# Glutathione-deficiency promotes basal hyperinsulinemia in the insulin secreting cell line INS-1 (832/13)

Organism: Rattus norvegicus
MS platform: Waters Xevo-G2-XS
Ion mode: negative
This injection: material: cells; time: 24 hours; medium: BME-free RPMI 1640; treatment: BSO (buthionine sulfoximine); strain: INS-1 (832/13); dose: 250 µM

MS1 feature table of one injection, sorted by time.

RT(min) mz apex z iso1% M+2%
8.35 294.082 7.0e4 - - -
8.35 234.914 4.3e4 - - -
8.37 252.924 5.2e3 - - -
8.42 134.865 1.3e4 - - -
8.42 132.866 1.2e4 - - -
8.46 343.995 1.1e4 1 17 -
8.47 256.899 5.6e3 - - -
8.57 132.029 7.6e3 - - -
8.58 308.099 2.3e4 - - -
8.58 256.903 5.9e3 - - -
8.63 237.090 4.0e4 1 9 -
8.69 255.232 7.6e3 1 20 -
8.70 309.101 5.2e3 - - -
8.70 469.203 5.8e3 - - -
8.74 280.105 8.6e3 1 15 -
8.80 683.264 1.1e4 1 32 13
8.81 683.270 1.1e4 1 32 13
8.82 307.114 9.9e3 - - -
8.84 280.105 7.1e3 - - -
8.88 234.914 2.1e4 - - -
8.89 265.146 4.9e3 - - -
8.90 280.101 6.9e3 - - -
8.94 307.114 8.8e3 - - -
8.94 469.202 4.7e3 - - -
8.94 265.146 4.8e3 - - -
8.98 295.085 5.4e3 - - -
9.00 234.917 2.2e4 - - -
9.00 274.879 7.4e3 - - -
9.05 234.914 2.3e4 - - -
9.05 286.914 6.6e3 - - -
9.06 234.917 2.2e4 - - -
9.08 280.105 6.6e3 1 16 -
9.09 449.158 5.2e3 - - -
9.12 233.923 8.5e3 - - -
9.13 294.883 9.0e3 - - -
9.16 286.910 7.1e3 - - -
9.18 274.879 9.3e3 - - -
9.19 234.917 2.2e4 - - -
9.22 274.883 9.5e3 - - -
9.23 265.146 5.2e3 - - -
9.23 221.028 5.2e3 - - -
9.25 234.914 2.2e4 - - -
9.26 197.994 5.8e3 - - -
9.26 280.105 6.1e3 1 16 -
9.28 234.917 2.3e4 - - -
9.31 274.883 1.1e4 - - -
9.31 286.910 7.9e3 - - -
9.33 221.031 5.4e3 - - -
9.34 256.962 1.5e4 - - -
9.34 265.149 5.3e3 - - -
9.35 280.105 5.9e3 - - -
9.38 256.958 1.5e4 - - -
9.38 156.943 5.1e3 - - -
9.40 155.946 6.5e3 - - -
9.40 177.902 6.5e3 - - -
9.40 221.028 5.1e3 - - -
9.41 286.910 8.1e3 - - -
9.44 194.905 1.7e4 - - -
9.47 286.910 7.8e3 - - -
9.47 265.146 6.0e3 - - -
9.47 221.028 5.1e3 - - -
9.50 201.024 8.3e3 - - -
9.53 196.993 4.5e4 - - -
9.53 286.914 9.1e3 - - -
9.54 233.923 1.2e4 - - -
9.55 234.917 2.3e4 - - -
9.55 173.956 1.9e4 - - -
9.55 292.891 4.0e4 - - -
9.55 294.884 9.6e3 - - -
9.55 265.149 6.7e3 - - -
9.56 256.962 1.7e4 - - -
9.56 274.879 1.3e4 - - -
9.56 370.868 1.0e4 - - -
9.56 258.922 5.0e3 - - -
9.57 310.901 7.4e3 - - -
9.57 214.913 6.4e3 - - -
9.57 352.857 4.8e3 - - -
9.58 336.897 7.3e3 - - -
9.58 293.890 6.7e3 - - -
9.58 221.031 5.4e3 - - -
9.61 288.908 4.7e3 - - -
9.61 286.910 1.1e4 - - -
9.67 208.933 1.5e4 - - -
9.67 210.931 6.9e3 - - -
9.69 421.225 1.1e4 - - -
9.69 265.146 1.1e4 - - -
9.70 381.232 5.9e4 1 16 6
9.70 425.258 4.7e4 1 18 -
9.70 293.179 3.3e4 1 16 -
9.70 469.284 2.7e4 1 25 8
9.70 297.152 1.6e4 - - -
9.70 513.310 1.5e4 - - -
9.70 473.283 5.2e3 1 38 -
9.70 221.028 5.0e3 - - -
9.71 337.204 5.8e4 1 15 -
9.71 325.513 1.2e4 1 23 -
9.72 183.011 9.5e3 - - -
9.72 417.211 5.1e3 - - -
9.72 557.336 7.7e3 1 31 -
9.73 307.194 7.5e3 1 21 -
9.74 321.210 5.0e3 1 20 -
9.75 281.247 6.6e4 - - -
9.75 295.263 2.5e4 - - -
9.77 282.251 1.1e4 - - -
9.78 283.263 6.3e4 - - -
9.78 256.237 4.6e4 1 9 -
9.78 269.249 9.5e3 - - -
9.80 269.246 8.2e3 - - -
9.85 232.922 1.2e4 - - -
9.89 248.973 6.0e4 - - -
9.95 282.254 5.8e3 - - -
9.95 269.246 5.8e3 - - -
9.99 212.223 3.2e4 - - -
9.99 212.339 9.6e3 - - -
10.04 300.952 5.4e3 - - -
10.06 166.982 5.4e3 - - -
10.07 242.104 6.2e3 - - -
10.07 221.031 2.3e4 - - -
10.07 96.976 1.4e4 - - -
10.07 198.991 8.2e3 1 11 -
10.07 77.968 7.7e3 - - -
10.07 140.998 5.4e3 - - -
10.08 178.983 2.7e4 - - -
10.08 173.956 1.4e4 - - -
10.08 174.954 1.1e4 1 8 -
10.08 136.936 4.8e3 - - -
10.08 95.978 1.9e4 - - -
10.09 120.017 7.1e3 - - -
10.11 78.960 7.2e3 - - -
10.12 232.925 3.0e4 1 14 -
10.12 256.962 1.9e4 - - -
10.15 214.913 6.0e3 - - -
10.17 78.959 6.1e3 - - -
10.17 269.246 8.5e3 - - -
10.17 238.091 5.1e3 - - -
10.21 269.249 7.7e3 - - -
10.29 254.983 6.9e3 - - -
10.29 248.079 5.2e3 - - -
10.31 426.021 6.4e3 1 17 -
10.32 232.925 1.8e4 - - -
10.33 265.146 1.1e4 - - -
10.35 248.079 4.9e3 - - -
10.35 242.104 4.8e3 - - -
10.38 221.031 1.0e4 - - -
10.38 265.149 1.0e4 - - -
10.46 232.925 1.5e4 - - -
10.52 337.205 5.7e3 - - -
10.53 232.922 1.4e4 - - -
10.55 232.925 1.5e4 - - -
10.65 256.962 9.1e3 - - -
10.65 337.203 4.9e3 - - -
10.67 256.958 8.7e3 - - -
10.69 269.249 5.6e3 - - -
10.74 221.031 7.5e3 1 21 -
10.75 269.246 5.6e3 - - -
10.80 269.246 5.5e3 1 23 -
10.84 265.146 1.2e4 - - -
10.86 269.249 6.0e3 - - -
10.87 221.031 7.1e3 - - -
10.88 256.962 8.1e3 - - -
10.92 256.958 8.0e3 1 22 -
10.95 232.925 1.5e4 - - -
10.96 221.031 6.5e3 - - -
10.96 269.249 5.8e3 - - -
10.99 232.922 1.4e4 - - -
11.00 256.962 8.4e3 - - -
11.05 221.028 6.7e3 - - -
11.06 256.958 8.1e3 - - -
11.12 135.944 1.3e4 - - -
11.12 137.939 4.7e3 - - -
11.13 232.925 1.8e4 - - -
11.16 232.922 1.7e4 - - -
11.18 265.146 1.2e4 - - -
11.18 269.249 6.1e3 - - -
11.21 269.246 6.5e3 1 18 -
11.22 232.925 1.7e4 - - -
11.31 265.149 1.2e4 - - -
11.31 269.249 5.9e3 1 23 -
11.40 221.031 5.6e3 - - -
11.43 135.970 6.1e3 - - -
11.48 269.246 5.6e3 - - -
11.55 269.246 6.1e3 - - -
11.55 221.031 5.8e3 1 21 -
11.56 233.926 4.8e3 - - -
11.57 256.962 1.4e4 - - -
11.58 265.146 1.2e4 - - -
11.58 221.028 5.9e3 - - -
11.63 233.923 5.4e3 - - -
11.66 221.031 6.0e3 - - -
11.68 269.249 5.4e3 - - -
11.72 232.925 3.7e4 - - -
11.75 269.249 6.1e3 - - -
11.76 254.905 8.2e3 - - -
11.81 232.925 4.2e4 - - -
11.89 233.926 5.8e3 - - -
11.91 234.923 5.4e3 - - -
